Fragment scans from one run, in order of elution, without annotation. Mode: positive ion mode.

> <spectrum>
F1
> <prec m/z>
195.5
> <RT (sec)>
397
m/e, I(rel) %
83.8, 8
88.7, 16
102.7, 10
132.9, 8
134.4, 5
150.8, 5
161.7, 10
162.5, 31
163.6, 65
164.9, 18
166.6, 38
176.8, 23
177.6, 13
178.7, 8
180.3, 100
181.2, 25
182.0, 7
195.7, 9

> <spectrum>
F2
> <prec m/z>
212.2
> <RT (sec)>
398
m/e, I(rel) %
126.5, 15
127.3, 11
148.8, 31
149.9, 29
165.9, 12
166.5, 7
168.1, 4
176.8, 73
179.8, 22
193.9, 17
194.7, 100
197.4, 11

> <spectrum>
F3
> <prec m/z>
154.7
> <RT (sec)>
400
m/e, I(rel) %
80.7, 20
92.7, 15
94.7, 20
96.7, 8
107.7, 24
113.0, 7
118.9, 4
124.5, 25
126.6, 100
136.7, 45
140.6, 58
155.0, 62

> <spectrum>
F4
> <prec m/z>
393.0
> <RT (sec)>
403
m/e, I(rel) %
112.5, 5
149.0, 100
149.9, 54
150.9, 5
163.7, 2
166.0, 6
166.7, 22
167.7, 22
181.0, 2
258.0, 3
259.3, 2
260.3, 20
261.2, 23
278.7, 46
279.7, 54
280.8, 12
338.6, 2
378.4, 2

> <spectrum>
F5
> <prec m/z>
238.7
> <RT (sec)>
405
m/e, I(rel) %
116.4, 11
132.5, 9
148.9, 5
162.7, 100
168.3, 2
220.7, 19
223.1, 13
224.6, 7
228.7, 4
237.1, 2
238.8, 1

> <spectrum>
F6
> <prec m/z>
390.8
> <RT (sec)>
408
m/e, I(rel) %
111.5, 2
112.6, 4
148.9, 100
163.0, 2
166.7, 65
256.9, 1
258.3, 1
260.4, 17
277.4, 3
278.7, 75

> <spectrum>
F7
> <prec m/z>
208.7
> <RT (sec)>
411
m/e, I(rel) %
74.8, 33
86.7, 23
99.2, 58
110.1, 14
122.8, 20
128.8, 9
149.0, 21
162.8, 20
172.3, 28
175.9, 23
176.7, 37
179.7, 36
181.0, 19
190.6, 100
191.9, 19
193.5, 11
195.5, 10
209.1, 45

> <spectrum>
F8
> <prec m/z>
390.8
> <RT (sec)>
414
m/e, I(rel) %
112.6, 5
120.8, 1
148.9, 100
165.6, 2
166.7, 56
258.7, 1
260.4, 23
278.0, 5
278.7, 73
282.8, 2

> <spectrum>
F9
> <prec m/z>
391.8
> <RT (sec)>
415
m/e, I(rel) %
112.6, 3
120.9, 1
148.9, 100
149.9, 2
162.9, 2
166.7, 45
167.4, 2
259.8, 9
260.5, 22
277.2, 1
278.6, 86
279.6, 2

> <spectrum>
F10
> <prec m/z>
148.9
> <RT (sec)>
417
m/e, I(rel) %
72.0, 8
72.7, 8
84.6, 3
86.7, 5
101.3, 11
102.2, 4
104.8, 4
110.4, 10
115.5, 8
116.6, 100
120.5, 4
130.6, 12
134.5, 57
138.5, 21
148.9, 73

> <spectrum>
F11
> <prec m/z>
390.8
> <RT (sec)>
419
m/e, I(rel) %
112.6, 5
121.0, 1
148.9, 100
165.6, 2
166.7, 52
257.9, 2
258.8, 1
259.4, 2
260.4, 19
278.0, 3
278.7, 69

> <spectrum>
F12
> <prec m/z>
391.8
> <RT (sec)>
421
m/e, I(rel) %
112.5, 5
148.9, 100
149.9, 3
162.8, 2
166.1, 3
166.7, 48
180.8, 1
259.7, 6
260.5, 23
277.9, 4
278.7, 90
279.6, 2

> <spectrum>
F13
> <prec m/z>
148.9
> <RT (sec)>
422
m/e, I(rel) %
89.9, 16
90.9, 12
106.8, 4
115.5, 16
116.5, 87
120.7, 33
129.9, 3
131.0, 23
134.5, 100
139.0, 20
148.8, 52

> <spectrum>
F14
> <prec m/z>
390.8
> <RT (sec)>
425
m/e, I(rel) %
112.6, 2
148.0, 1
148.9, 100
166.7, 52
258.9, 2
259.8, 4
260.5, 19
277.9, 5
278.7, 63

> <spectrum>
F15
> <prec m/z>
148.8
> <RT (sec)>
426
m/e, I(rel) %
69.8, 12
72.7, 13
80.8, 3
104.6, 5
106.9, 7
112.7, 4
114.6, 4
116.6, 100
120.5, 11
124.7, 6
129.8, 22
130.8, 46
133.4, 12
134.4, 81
138.4, 11
139.0, 6
148.8, 42

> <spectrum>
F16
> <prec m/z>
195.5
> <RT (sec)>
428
m/e, I(rel) %
84.7, 12
88.7, 30
106.6, 8
122.7, 29
132.7, 15
140.5, 3
148.8, 4
150.9, 12
162.7, 38
163.7, 49
165.1, 11
166.8, 33
170.8, 15
176.7, 86
178.7, 6
180.5, 51
181.5, 100

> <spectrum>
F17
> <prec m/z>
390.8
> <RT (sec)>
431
m/e, I(rel) %
112.0, 2
112.8, 1
148.9, 100
149.7, 1
166.6, 47
180.6, 2
259.5, 3
260.4, 19
277.7, 3
278.6, 66

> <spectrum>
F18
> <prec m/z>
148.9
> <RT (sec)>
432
m/e, I(rel) %
73.9, 9
86.7, 13
101.8, 24
105.0, 7
106.7, 4
116.5, 100
120.6, 26
129.7, 24
130.9, 3
133.2, 30
133.9, 4
134.5, 89
138.9, 5
148.8, 65

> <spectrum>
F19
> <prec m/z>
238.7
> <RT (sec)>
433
m/e, I(rel) %
115.2, 5
122.8, 16
142.3, 12
162.7, 100
177.4, 9
180.9, 4
182.8, 11
205.4, 3
206.7, 6
209.8, 18
212.4, 7
219.8, 5
220.8, 31
223.0, 11
226.4, 2
238.6, 1

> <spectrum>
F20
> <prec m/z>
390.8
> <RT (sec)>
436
m/e, I(rel) %
112.5, 3
148.9, 100
166.7, 56
259.7, 1
260.4, 16
278.0, 4
278.7, 74
346.2, 1

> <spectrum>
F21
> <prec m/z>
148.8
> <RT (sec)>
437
m/e, I(rel) %
80.7, 3
102.6, 10
104.9, 6
115.2, 11
116.5, 61
120.7, 18
128.3, 3
129.9, 14
134.4, 100
138.6, 8
149.0, 23

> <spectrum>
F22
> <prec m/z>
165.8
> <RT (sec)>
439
m/e, I(rel) %
106.7, 7
120.0, 50
130.7, 9
131.9, 12
132.6, 100
133.6, 31
136.3, 15
137.5, 18
146.7, 11
147.8, 46
148.6, 31
150.5, 67
165.8, 31

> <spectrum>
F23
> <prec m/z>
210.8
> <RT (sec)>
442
m/e, I(rel) %
68.8, 5
69.7, 4
95.3, 2
96.2, 3
111.8, 2
126.9, 6
148.8, 100
149.7, 2
152.8, 6
164.7, 4
166.8, 37
167.8, 4
178.7, 2
182.9, 30
184.7, 4
192.8, 15
196.3, 3
211.0, 19

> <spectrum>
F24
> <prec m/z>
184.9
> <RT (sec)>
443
m/e, I(rel) %
80.5, 4
112.6, 5
124.2, 7
126.6, 8
127.6, 3
140.0, 5
148.8, 15
152.9, 8
154.7, 26
155.8, 83
156.6, 35
157.8, 7
166.7, 100
167.7, 1
170.6, 17
183.2, 23
184.9, 23

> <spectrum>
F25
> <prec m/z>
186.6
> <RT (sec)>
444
m/e, I(rel) %
71.4, 16
80.7, 2
112.7, 4
115.5, 7
122.9, 4
128.8, 5
140.9, 7
141.8, 4
150.9, 5
154.8, 14
157.2, 16
165.6, 8
167.0, 6
167.7, 24
168.7, 100
169.8, 3
171.4, 16
172.6, 18

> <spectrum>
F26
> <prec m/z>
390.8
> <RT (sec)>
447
m/e, I(rel) %
112.6, 2
148.9, 100
165.3, 1
166.7, 48
180.6, 2
258.9, 1
259.7, 1
260.4, 16
278.0, 5
278.7, 58

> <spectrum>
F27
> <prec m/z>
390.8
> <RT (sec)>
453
m/e, I(rel) %
112.4, 3
148.2, 1
148.9, 100
165.9, 1
166.7, 50
180.7, 1
258.7, 2
260.4, 14
278.0, 4
278.7, 67

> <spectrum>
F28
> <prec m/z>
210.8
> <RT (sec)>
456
m/e, I(rel) %
85.3, 5
94.8, 14
132.8, 11
134.9, 8
148.9, 100
163.2, 3
164.4, 4
165.1, 13
166.9, 50
167.8, 11
178.5, 3
181.9, 3
182.8, 37
192.7, 33
195.4, 15
196.6, 16
200.2, 4
210.8, 12

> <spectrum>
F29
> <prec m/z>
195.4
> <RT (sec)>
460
m/e, I(rel) %
83.5, 7
88.8, 37
106.4, 10
132.7, 28
134.5, 13
140.0, 10
148.4, 7
149.0, 7
150.6, 27
152.8, 32
162.6, 68
163.7, 48
166.8, 28
167.6, 17
176.8, 100
177.7, 7
180.6, 58
181.5, 14

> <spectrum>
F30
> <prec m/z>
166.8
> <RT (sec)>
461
m/e, I(rel) %
78.9, 14
104.7, 9
106.8, 33
119.8, 69
120.8, 35
122.7, 25
125.5, 6
134.0, 11
134.8, 58
137.9, 36
138.9, 56
147.8, 14
148.7, 81
149.8, 9
152.5, 100
166.8, 4

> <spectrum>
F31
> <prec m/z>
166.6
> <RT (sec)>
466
m/e, I(rel) %
84.7, 11
94.5, 18
105.0, 18
119.8, 16
120.7, 4
121.5, 8
130.7, 11
133.5, 7
134.7, 27
135.7, 5
138.0, 29
138.9, 52
145.9, 32
148.2, 5
148.8, 74
150.0, 7
152.3, 100
166.8, 55

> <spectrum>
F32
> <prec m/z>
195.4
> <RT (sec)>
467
m/e, I(rel) %
59.7, 17
88.8, 48
93.8, 3
132.6, 77
136.7, 16
148.4, 23
161.4, 14
162.4, 100
166.7, 20
168.7, 11
176.9, 83
179.5, 29
180.5, 45
181.6, 9
195.0, 61

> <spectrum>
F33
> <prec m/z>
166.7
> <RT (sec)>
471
m/e, I(rel) %
104.7, 28
106.8, 4
119.8, 39
120.4, 5
121.1, 28
130.6, 9
132.8, 11
134.6, 17
138.8, 38
148.0, 34
148.8, 52
149.6, 2
152.5, 100
166.8, 3

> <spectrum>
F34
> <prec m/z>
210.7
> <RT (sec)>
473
m/e, I(rel) %
69.7, 12
108.2, 4
110.5, 5
132.9, 4
147.2, 9
148.8, 100
149.8, 7
163.6, 4
164.8, 14
166.7, 69
174.7, 5
182.9, 26
183.7, 5
184.8, 10
191.9, 7
192.6, 74
195.4, 8
210.9, 23

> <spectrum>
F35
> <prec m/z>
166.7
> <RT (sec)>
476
m/e, I(rel) %
70.8, 48
104.6, 61
108.8, 23
119.7, 100
122.8, 45
130.5, 30
131.6, 11
134.6, 51
138.8, 37
147.6, 44
148.7, 96
149.5, 59
150.6, 8
151.6, 46
152.5, 95
166.9, 38

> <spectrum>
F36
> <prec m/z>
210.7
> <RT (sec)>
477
m/e, I(rel) %
83.8, 4
96.8, 3
112.7, 6
126.7, 8
132.9, 12
146.6, 6
148.8, 100
150.0, 5
152.7, 6
164.7, 27
166.8, 38
169.0, 7
177.6, 6
182.9, 48
188.6, 4
190.3, 4
192.8, 24
210.7, 13

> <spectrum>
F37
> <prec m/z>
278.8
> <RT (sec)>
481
m/e, I(rel) %
148.8, 62
166.6, 24
204.6, 100
231.6, 2
242.3, 3
244.0, 11
251.2, 12
260.8, 17
264.4, 8
266.5, 4

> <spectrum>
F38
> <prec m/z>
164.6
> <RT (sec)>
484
m/e, I(rel) %
88.6, 4
89.9, 10
102.6, 22
103.8, 6
109.1, 7
117.6, 15
119.7, 20
130.4, 6
131.7, 48
132.7, 37
133.7, 26
135.4, 4
137.0, 12
147.0, 5
149.5, 44
150.4, 100
164.9, 46

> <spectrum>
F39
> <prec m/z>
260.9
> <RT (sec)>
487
m/e, I(rel) %
106.8, 2
114.8, 3
117.7, 1
135.8, 100
136.7, 1
146.7, 7
153.0, 3
154.8, 29
204.1, 4
204.8, 5
215.7, 16
219.2, 4
228.8, 2
232.0, 1
232.8, 99
241.7, 3
244.0, 2
260.9, 90

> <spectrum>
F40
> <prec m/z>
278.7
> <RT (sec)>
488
m/e, I(rel) %
97.7, 17
100.6, 7
148.9, 31
166.4, 6
182.9, 20
190.6, 5
204.0, 21
204.7, 100
219.6, 3
233.6, 4
240.6, 7
260.9, 15
263.5, 9
264.5, 7

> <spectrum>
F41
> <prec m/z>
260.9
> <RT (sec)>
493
m/e, I(rel) %
106.9, 5
112.7, 2
135.9, 99
140.9, 2
146.9, 13
154.8, 14
162.6, 1
182.7, 2
204.3, 4
214.9, 4
215.6, 9
225.6, 2
232.8, 83
233.4, 1
241.8, 2
242.9, 4
246.4, 6
260.9, 100

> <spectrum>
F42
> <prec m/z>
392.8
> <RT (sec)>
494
m/e, I(rel) %
112.4, 2
136.0, 2
148.9, 100
150.0, 52
151.0, 5
164.1, 2
166.7, 52
167.6, 20
168.7, 1
260.0, 13
261.2, 23
278.7, 48
279.7, 66
280.6, 5
320.1, 1
347.1, 3
373.1, 2
374.8, 2

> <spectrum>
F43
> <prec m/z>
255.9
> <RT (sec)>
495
m/e, I(rel) %
73.9, 10
82.7, 2
122.7, 20
138.3, 23
140.8, 4
142.6, 5
162.6, 8
172.0, 17
196.2, 3
205.6, 3
218.9, 2
227.1, 11
236.9, 21
238.6, 100
240.1, 7
246.4, 7

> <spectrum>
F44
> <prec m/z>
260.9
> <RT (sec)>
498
m/e, I(rel) %
106.9, 5
112.8, 1
135.9, 100
146.8, 10
154.9, 10
204.4, 2
205.1, 1
215.4, 5
231.9, 2
232.8, 64
233.9, 1
242.5, 2
243.5, 4
260.9, 90

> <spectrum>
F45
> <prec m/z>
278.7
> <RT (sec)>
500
m/e, I(rel) %
112.6, 5
148.8, 53
157.8, 3
166.8, 46
198.8, 23
201.8, 2
203.0, 26
203.9, 20
204.5, 100
228.6, 2
232.8, 9
234.9, 4
242.8, 9
260.6, 27
263.2, 17
264.5, 8
278.7, 29

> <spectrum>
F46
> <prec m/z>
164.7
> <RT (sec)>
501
m/e, I(rel) %
94.6, 13
102.8, 30
104.9, 20
119.6, 29
120.5, 3
121.8, 7
122.9, 6
131.6, 5
132.5, 34
133.5, 68
134.3, 9
135.2, 5
136.7, 10
146.4, 43
149.5, 80
150.4, 100
164.8, 17

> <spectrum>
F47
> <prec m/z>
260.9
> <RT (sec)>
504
m/e, I(rel) %
106.7, 3
135.9, 92
146.6, 7
154.9, 8
175.9, 1
196.4, 1
203.9, 3
204.8, 1
215.5, 11
232.8, 82
233.8, 5
241.9, 2
242.7, 4
243.6, 4
244.4, 1
251.6, 1
260.9, 100

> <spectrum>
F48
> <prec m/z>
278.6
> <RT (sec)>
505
m/e, I(rel) %
148.9, 64
166.7, 22
204.5, 100
207.2, 11
234.6, 9
243.1, 5
250.3, 15
260.3, 21
263.5, 17
264.7, 18
269.8, 12

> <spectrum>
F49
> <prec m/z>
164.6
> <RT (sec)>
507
m/e, I(rel) %
58.6, 5
103.0, 5
106.0, 14
119.7, 3
122.3, 5
128.9, 4
131.5, 14
132.3, 2
133.6, 34
134.2, 3
135.7, 2
137.0, 4
145.8, 12
146.7, 16
149.6, 100
150.4, 24
158.3, 5
164.9, 30

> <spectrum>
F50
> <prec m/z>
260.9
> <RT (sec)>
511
m/e, I(rel) %
106.8, 7
114.9, 2
135.2, 2
135.8, 80
136.8, 9
146.9, 9
147.6, 1
154.9, 20
182.9, 1
204.6, 4
215.2, 5
215.8, 7
217.1, 2
231.4, 1
232.8, 65
242.6, 11
243.9, 9
260.9, 100

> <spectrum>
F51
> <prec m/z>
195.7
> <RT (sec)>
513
m/e, I(rel) %
70.6, 13
88.6, 12
128.6, 18
132.8, 29
138.0, 9
150.8, 14
152.6, 3
159.2, 10
162.9, 46
163.6, 90
166.8, 20
167.6, 23
176.9, 100
180.4, 25
181.4, 85
188.7, 33

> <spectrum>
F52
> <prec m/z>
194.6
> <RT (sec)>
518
m/e, I(rel) %
88.5, 38
106.4, 14
132.6, 47
134.8, 29
147.3, 35
158.4, 25
161.7, 50
162.5, 69
164.0, 13
166.6, 36
176.8, 85
179.6, 100
194.7, 56

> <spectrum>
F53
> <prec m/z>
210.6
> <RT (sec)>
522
m/e, I(rel) %
83.7, 6
106.7, 11
108.6, 11
122.8, 20
125.2, 8
148.9, 70
149.7, 8
155.0, 14
160.0, 12
166.6, 71
177.6, 11
179.1, 7
182.8, 58
184.9, 11
192.7, 100
193.7, 28
195.3, 7
210.8, 31

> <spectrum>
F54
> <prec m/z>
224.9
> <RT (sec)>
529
m/e, I(rel) %
85.9, 7
143.0, 6
148.9, 10
152.7, 3
165.4, 11
178.6, 20
180.9, 100
182.8, 2
188.8, 9
192.6, 2
196.8, 33
198.8, 8
206.8, 19
224.6, 7

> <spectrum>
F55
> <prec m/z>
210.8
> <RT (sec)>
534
m/e, I(rel) %
82.6, 4
98.7, 3
126.5, 5
148.9, 100
149.9, 8
155.0, 4
164.8, 5
166.8, 47
167.7, 2
168.9, 4
174.9, 6
175.6, 9
178.7, 2
182.7, 20
191.7, 4
192.8, 21
194.4, 5
199.5, 3

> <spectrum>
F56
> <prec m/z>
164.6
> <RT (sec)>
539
m/e, I(rel) %
88.6, 10
102.6, 11
105.0, 6
105.6, 19
117.7, 12
120.7, 3
131.6, 22
133.1, 100
133.8, 13
134.7, 6
135.7, 9
136.5, 15
145.1, 6
146.6, 54
149.5, 98
150.8, 72
164.8, 53

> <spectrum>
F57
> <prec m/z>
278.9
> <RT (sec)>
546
m/e, I(rel) %
144.7, 3
148.8, 51
166.7, 86
178.7, 7
204.5, 100
217.3, 8
221.8, 2
235.7, 6
237.0, 4
237.7, 9
250.5, 10
259.7, 3
264.3, 7
266.1, 7
279.0, 12

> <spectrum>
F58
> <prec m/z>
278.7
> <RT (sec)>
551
m/e, I(rel) %
148.9, 40
158.8, 4
166.7, 29
180.5, 2
190.8, 5
204.5, 100
206.8, 3
222.4, 4
234.2, 5
237.4, 8
261.7, 14
264.2, 6
270.3, 11
276.7, 4
278.8, 17

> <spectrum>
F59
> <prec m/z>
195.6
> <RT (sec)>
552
m/e, I(rel) %
89.0, 10
106.9, 13
118.8, 14
124.6, 6
125.8, 10
131.8, 25
132.6, 21
136.3, 4
138.1, 6
158.8, 8
162.5, 4
163.5, 75
166.7, 15
175.7, 10
176.8, 100
178.3, 22
180.7, 44
181.5, 20

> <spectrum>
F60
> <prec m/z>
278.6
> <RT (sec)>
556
m/e, I(rel) %
152.8, 3
158.6, 2
166.6, 10
179.7, 1
204.5, 100
222.1, 1
229.0, 2
232.9, 4
250.7, 3
260.7, 5
264.4, 11
265.6, 1
279.0, 5

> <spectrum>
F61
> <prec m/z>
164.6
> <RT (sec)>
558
m/e, I(rel) %
102.7, 41
106.7, 16
117.8, 4
118.8, 16
119.6, 18
120.9, 15
122.6, 15
131.6, 7
132.7, 51
133.6, 39
134.7, 6
136.7, 27
145.7, 6
146.9, 56
149.0, 69
149.6, 100
150.5, 38
165.0, 54

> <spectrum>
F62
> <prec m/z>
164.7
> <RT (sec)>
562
m/e, I(rel) %
89.8, 35
104.9, 38
118.6, 12
131.5, 32
132.7, 79
133.6, 41
137.0, 52
146.5, 18
149.5, 67
150.4, 100
165.0, 97

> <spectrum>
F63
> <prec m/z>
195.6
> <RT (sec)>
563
m/e, I(rel) %
80.6, 7
88.8, 90
109.9, 4
132.6, 65
134.9, 4
148.6, 37
150.9, 32
152.8, 19
161.8, 14
162.7, 57
163.6, 100
166.2, 41
166.8, 34
176.8, 92
178.2, 20
180.6, 41
181.5, 95
183.1, 25

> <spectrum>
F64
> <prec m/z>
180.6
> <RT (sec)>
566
m/e, I(rel) %
105.0, 6
120.1, 3
120.8, 63
121.9, 9
123.0, 6
137.7, 100
138.9, 13
148.6, 8
152.9, 4
162.7, 19
166.5, 5
181.0, 2

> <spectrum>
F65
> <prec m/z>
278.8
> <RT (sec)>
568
m/e, I(rel) %
112.3, 5
127.6, 2
148.9, 54
162.8, 4
166.7, 20
179.6, 2
204.5, 100
216.6, 5
222.7, 10
232.8, 3
248.5, 1
260.0, 2
261.1, 7
264.6, 9
278.8, 4

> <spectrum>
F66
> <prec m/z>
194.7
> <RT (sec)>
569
m/e, I(rel) %
80.9, 15
93.8, 18
116.2, 14
150.8, 34
153.0, 100
162.8, 71
166.1, 73
166.9, 20
175.1, 31
176.8, 100
179.6, 65
180.5, 41
194.8, 73

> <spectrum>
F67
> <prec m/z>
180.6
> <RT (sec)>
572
m/e, I(rel) %
104.7, 10
106.9, 2
120.8, 47
121.7, 6
122.8, 4
124.8, 3
134.6, 2
136.9, 2
137.7, 100
138.6, 8
148.6, 20
152.5, 12
162.2, 3
162.8, 30
163.8, 2
165.4, 1
166.5, 2
180.8, 10

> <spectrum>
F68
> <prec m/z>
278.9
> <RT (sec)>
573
m/e, I(rel) %
148.9, 42
166.6, 82
204.3, 100
222.1, 5
231.1, 9
242.3, 4
260.8, 12
268.7, 5
278.6, 14

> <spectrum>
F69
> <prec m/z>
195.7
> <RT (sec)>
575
m/e, I(rel) %
89.0, 5
132.7, 30
135.3, 6
136.8, 6
137.8, 16
140.1, 13
152.0, 8
160.1, 12
162.4, 4
163.6, 100
166.9, 38
176.9, 40
178.3, 21
180.3, 5
181.4, 99
196.0, 20

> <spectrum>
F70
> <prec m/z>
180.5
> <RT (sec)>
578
m/e, I(rel) %
104.8, 8
120.0, 4
120.9, 40
122.6, 12
124.9, 10
134.7, 10
137.1, 13
137.7, 100
139.1, 3
143.9, 4
144.7, 4
148.7, 43
151.7, 6
152.6, 5
161.7, 2
162.7, 78
166.6, 9
168.5, 3

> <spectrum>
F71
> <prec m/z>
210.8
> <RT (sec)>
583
m/e, I(rel) %
97.4, 4
99.0, 7
122.8, 7
135.6, 2
138.8, 2
146.8, 3
148.8, 100
155.0, 3
164.2, 3
166.8, 41
174.8, 2
175.6, 8
177.3, 6
182.9, 15
192.8, 17
194.0, 3
211.1, 10

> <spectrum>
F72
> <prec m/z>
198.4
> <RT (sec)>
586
m/e, I(rel) %
83.4, 16
85.7, 45
155.7, 54
162.9, 68
163.9, 26
164.8, 29
165.5, 16
166.3, 12
169.4, 25
179.6, 100
180.8, 59
183.5, 16

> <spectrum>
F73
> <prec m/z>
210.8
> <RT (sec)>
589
m/e, I(rel) %
83.7, 12
99.9, 8
135.8, 15
146.4, 18
148.8, 100
149.6, 20
150.8, 35
152.9, 17
164.4, 7
165.9, 8
166.8, 43
168.9, 11
175.5, 9
177.7, 8
182.8, 37
192.8, 31
207.1, 7
210.8, 26

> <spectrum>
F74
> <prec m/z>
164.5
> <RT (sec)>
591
m/e, I(rel) %
102.6, 12
104.6, 26
108.8, 20
118.7, 19
119.5, 23
120.6, 9
122.9, 29
123.8, 12
131.7, 58
132.9, 13
133.6, 56
136.5, 38
146.6, 26
147.8, 15
149.3, 100
150.4, 18
152.7, 7
164.7, 59

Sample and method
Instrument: LCQ Advantage
Preparation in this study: Culture extracts fractionated into seven fractions (A-G), each run in triplicate; LC-MS/MS on an LCQ Advantage ion trap.
Treatment: taurolithocholic acid (TLCA)
Run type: medium control
Project: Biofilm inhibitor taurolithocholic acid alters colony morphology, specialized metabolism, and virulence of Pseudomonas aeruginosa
